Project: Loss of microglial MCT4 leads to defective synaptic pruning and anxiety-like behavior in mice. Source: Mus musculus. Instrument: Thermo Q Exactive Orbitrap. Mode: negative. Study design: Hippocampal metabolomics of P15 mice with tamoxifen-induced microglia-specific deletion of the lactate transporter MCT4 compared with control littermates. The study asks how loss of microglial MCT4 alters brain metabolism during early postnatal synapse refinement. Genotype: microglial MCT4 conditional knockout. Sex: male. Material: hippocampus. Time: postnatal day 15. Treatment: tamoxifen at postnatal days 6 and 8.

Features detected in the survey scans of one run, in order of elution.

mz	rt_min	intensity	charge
607.173	0.51	4.0e4	-
360.000	0.51	2.7e4	-
240.051	0.51	2.4e4	-
128.526	0.51	2.3e4	-
121.518	0.51	1.9e4	-
229.998	0.52	4.9e4	-
200.055	0.52	4.8e4	-
289.068	0.52	3.7e4	-
201.561	0.52	3.4e4	-
244.046	0.52	2.9e4	-
108.036	0.52	1.8e4	-
393.052	0.52	1.6e4	-
257.993	0.53	1.0e5	-
478.131	0.53	7.0e4	-
479.108	0.53	6.9e4	-
401.050	0.53	6.7e4	-
500.113	0.53	6.6e4	-
290.979	0.53	4.5e4	-
462.066	0.53	4.3e4	-
376.043	0.53	2.4e4	-
159.984	0.53	2.2e4	-
309.040	0.53	2.0e4	-
76.986	0.53	1.7e4	-
130.533	0.53	1.6e4	-
409.017	0.53	1.6e4	-
562.083	0.53	5.8e4	-
231.061	0.53	4.7e4	-
293.990	0.53	4.6e4	-
302.099	0.53	3.7e4	-
406.005	0.53	3.5e4	-
405.008	0.53	3.3e4	-
243.062	0.53	2.9e4	-
535.035	0.53	2.6e4	-
306.939	0.53	2.4e4	-
580.055	0.53	2.3e4	-
100.932	0.53	2.1e4	-
79.956	0.53	1.8e4	-
344.038	0.54	9.5e4	-
184.985	0.54	9.1e4	-
138.969	0.54	8.8e4	-
